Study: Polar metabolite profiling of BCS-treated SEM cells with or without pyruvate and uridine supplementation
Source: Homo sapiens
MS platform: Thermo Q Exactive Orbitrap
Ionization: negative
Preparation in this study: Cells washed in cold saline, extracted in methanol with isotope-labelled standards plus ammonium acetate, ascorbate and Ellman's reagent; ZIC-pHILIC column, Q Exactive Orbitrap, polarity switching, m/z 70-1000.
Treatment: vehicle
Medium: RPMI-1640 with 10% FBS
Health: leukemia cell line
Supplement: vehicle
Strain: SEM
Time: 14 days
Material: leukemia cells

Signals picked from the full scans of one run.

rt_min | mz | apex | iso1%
7.13 | 175.013 | 1.1e5 | -
7.15 | 355.052 | 4.2e5 | 11
7.16 | 87.009 | 8.0e5 | -
7.16 | 177.040 | 6.7e5 | -
7.16 | 320.062 | 6.1e5 | 14
7.16 | 189.004 | 5.7e5 | -
7.16 | 302.052 | 5.3e5 | 13
7.16 | 205.035 | 1.1e5 | -
7.16 | 157.051 | 8.4e4 | -
7.16 | 133.014 | 6.6e4 | -
7.16 | 287.041 | 6.0e4 | -
7.18 | 365.029 | 4.9e5 | -
7.18 | 555.003 | 1.5e5 | -
7.19 | 89.024 | 1.4e6 | -
7.19 | 122.085 | 1.1e6 | -
7.19 | 381.031 | 2.7e5 | 17
7.19 | 595.974 | 1.4e5 | -
7.19 | 338.073 | 9.3e4 | -
7.19 | 161.045 | 8.7e4 | -
7.19 | 342.983 | 8.6e4 | -
7.19 | 284.041 | 7.6e4 | -
7.19 | 349.014 | 6.2e4 | -
7.19 | 247.046 | 5.9e4 | -
7.20 | 323.062 | 4.0e5 | 13
7.20 | 386.972 | 3.7e5 | 19
7.20 | 557.019 | 2.9e5 | -
7.20 | 340.991 | 2.5e5 | -
7.20 | 368.992 | 1.8e5 | -
7.20 | 351.960 | 1.8e5 | -
7.20 | 288.975 | 1.3e5 | -
7.20 | 549.969 | 1.0e5 | -
7.20 | 273.025 | 7.7e4 | -
7.21 | 119.035 | 1.3e6 | -
7.21 | 249.061 | 1.0e6 | -
7.21 | 730.991 | 8.7e5 | 30
7.21 | 752.976 | 8.6e5 | 44
7.21 | 291.008 | 8.3e5 | -
7.21 | 378.988 | 7.5e5 | -
7.21 | 142.014 | 5.7e5 | -
7.21 | 231.051 | 2.9e5 | -
7.21 | 91.249 | 2.7e5 | -
7.21 | 744.988 | 2.5e5 | -
7.21 | 187.025 | 2.4e5 | -
7.21 | 141.019 | 2.4e5 | -
7.21 | 157.025 | 2.1e5 | -
7.21 | 774.961 | 2.0e5 | 39
7.21 | 116.035 | 1.9e5 | -
7.21 | 189.040 | 1.7e5 | -
7.21 | 333.046 | 1.5e5 | -
7.21 | 782.949 | 1.5e5 | -
7.21 | 113.035 | 1.4e5 | -
7.21 | 134.048 | 1.3e5 | -
7.21 | 163.061 | 1.2e5 | -
7.21 | 389.052 | 1.2e5 | -
7.21 | 74.025 | 1.1e5 | -
7.21 | 275.041 | 1.1e5 | -
7.21 | 350.994 | 9.1e4 | -
7.21 | 439.045 | 8.6e4 | -
7.21 | 139.999 | 8.2e4 | -
7.21 | 389.016 | 8.1e4 | -
7.21 | 116.983 | 8.0e4 | -
7.21 | 199.098 | 7.7e4 | -
7.21 | 307.003 | 7.5e4 | -
7.21 | 124.991 | 6.7e4 | -
7.21 | 442.969 | 6.6e4 | -
7.21 | 141.092 | 6.4e4 | -
7.21 | 446.980 | 6.3e4 | -
7.23 | 565.005 | 5.3e5 | 27
7.23 | 381.969 | 2.6e5 | -
7.23 | 319.048 | 2.2e5 | -
7.23 | 363.038 | 2.1e5 | -
7.23 | 594.963 | 1.9e5 | -
7.23 | 373.021 | 1.4e5 | -
7.23 | 172.025 | 1.2e6 | -
7.23 | 116.072 | 1.0e6 | 7
7.23 | 75.009 | 1.0e6 | -
7.23 | 120.999 | 9.1e5 | -
7.23 | 203.020 | 3.8e5 | -
7.23 | 207.051 | 2.1e5 | -
7.23 | 334.990 | 1.7e5 | -
7.23 | 201.981 | 1.4e5 | -
7.23 | 197.977 | 1.3e5 | -
7.23 | 256.046 | 1.2e5 | -
7.23 | 564.009 | 1.2e5 | -
7.23 | 558.022 | 1.1e5 | 36
7.23 | 505.002 | 1.1e5 | -
7.23 | 229.958 | 1.0e5 | -
7.23 | 213.186 | 9.1e4 | -
7.23 | 135.045 | 8.0e4 | -
7.23 | 153.067 | 6.6e4 | -
7.25 | 364.943 | 4.8e5 | 18
7.25 | 364.954 | 3.4e5 | -
7.25 | 292.011 | 2.8e5 | -
7.25 | 318.051 | 7.3e4 | -
7.26 | 593.959 | 7.1e5 | -
7.26 | 280.068 | 2.9e5 | -
7.26 | 122.007 | 2.7e5 | -
7.26 | 294.993 | 2.6e5 | -
7.26 | 579.000 | 1.8e5 | -
7.26 | 126.020 | 1.6e5 | -
7.26 | 422.062 | 1.6e5 | -
7.26 | 241.035 | 1.5e5 | -
7.26 | 571.017 | 1.4e5 | -
7.26 | 144.030 | 1.4e5 | -
7.26 | 201.113 | 1.3e5 | -
7.26 | 275.021 | 1.1e5 | -
7.26 | 533.984 | 1.0e5 | -
7.26 | 147.049 | 9.8e4 | -
7.26 | 185.118 | 9.7e4 | -
7.26 | 431.094 | 9.2e4 | -
7.26 | 336.987 | 8.3e4 | -
7.26 | 152.035 | 8.2e4 | -
7.26 | 293.051 | 8.1e4 | -
7.26 | 276.999 | 7.2e4 | -
7.26 | 132.030 | 7.2e4 | -
7.26 | 595.954 | 7.2e4 | -
7.28 | 244.007 | 1.1e5 | -
7.28 | 344.041 | 8.7e4 | -
7.28 | 335.059 | 6.7e4 | -
7.28 | 241.020 | 7.1e5 | -
7.28 | 150.002 | 6.3e5 | -
7.28 | 152.996 | 6.0e5 | -
7.28 | 197.030 | 4.8e5 | -
7.28 | 171.066 | 2.2e5 | -
7.28 | 493.063 | 2.2e5 | -
7.28 | 108.003 | 2.0e5 | -
7.28 | 151.026 | 1.9e5 | -
7.28 | 502.981 | 1.7e5 | -
7.28 | 379.991 | 1.3e5 | -
7.28 | 250.065 | 1.1e5 | -
7.28 | 378.031 | 1.1e5 | -
7.28 | 159.030 | 1.0e5 | -
7.28 | 159.997 | 1.0e5 | -
7.28 | 293.997 | 8.5e4 | -
7.28 | 485.078 | 8.2e4 | -
7.28 | 240.012 | 7.6e4 | -
7.28 | 353.975 | 7.2e4 | -
7.28 | 259.046 | 7.1e4 | -
7.28 | 360.995 | 6.8e4 | -
7.28 | 581.000 | 6.6e4 | -
7.28 | 243.023 | 6.4e4 | -
7.28 | 322.980 | 6.1e4 | -
7.31 | 126.905 | 6.2e5 | -
7.31 | 423.059 | 5.2e5 | 16
7.31 | 115.003 | 4.7e5 | -
7.31 | 425.003 | 1.9e5 | -
7.31 | 319.987 | 1.8e5 | -
7.31 | 219.015 | 1.6e5 | -
7.31 | 197.045 | 1.4e5 | -
7.31 | 151.994 | 1.3e5 | -
7.31 | 197.995 | 1.2e5 | -
7.31 | 274.480 | 1.2e5 | -
7.31 | 296.476 | 1.1e5 | -
7.31 | 137.024 | 1.0e5 | -
7.31 | 298.003 | 9.2e4 | -
7.31 | 209.003 | 9.0e4 | -
7.31 | 100.012 | 8.2e4 | -
7.31 | 154.981 | 7.3e4 | -
7.31 | 149.045 | 6.9e4 | -
7.31 | 121.082 | 6.4e4 | -
7.33 | 409.043 | 1.4e6 | -
7.33 | 586.992 | 1.0e6 | 25
7.33 | 260.992 | 7.0e5 | -
7.33 | 245.039 | 4.4e5 | 15
7.33 | 275.979 | 4.3e5 | -
7.33 | 406.993 | 3.5e5 | -
7.33 | 276.987 | 3.3e5 | -
7.33 | 321.985 | 2.8e5 | -
7.33 | 303.975 | 2.4e5 | -
7.33 | 398.958 | 2.2e5 | -
7.33 | 261.979 | 1.8e5 | -
7.33 | 277.994 | 1.7e5 | -
7.33 | 232.974 | 8.5e4 | -
7.33 | 233.982 | 6.8e4 | -
7.33 | 389.819 | 6.0e4 | -
7.33 | 380.986 | 1.2e6 | 18
7.33 | 229.986 | 1.2e6 | -
7.33 | 94.980 | 1.1e6 | -
7.33 | 350.976 | 8.4e5 | 20
7.33 | 275.013 | 7.4e5 | 9
7.33 | 362.993 | 6.9e5 | 12
7.33 | 228.012 | 3.8e5 | -
7.33 | 187.098 | 3.4e5 | -
7.33 | 110.991 | 3.0e5 | -
7.33 | 122.991 | 2.8e5 | -
7.33 | 122.025 | 2.6e5 | -
7.33 | 136.040 | 2.0e5 | -
7.33 | 217.016 | 2.0e5 | -
7.33 | 318.932 | 1.9e5 | -
7.33 | 197.977 | 1.5e5 | -
7.33 | 387.821 | 1.3e5 | -
7.33 | 278.013 | 1.3e5 | -
7.33 | 407.027 | 1.2e5 | -
7.33 | 304.067 | 1.1e5 | -
7.33 | 148.994 | 1.1e5 | -
7.33 | 394.756 | 9.0e4 | -
7.33 | 269.248 | 8.6e4 | -
7.33 | 215.838 | 7.8e4 | -
7.33 | 305.051 | 7.7e4 | -
7.33 | 185.969 | 7.1e4 | -
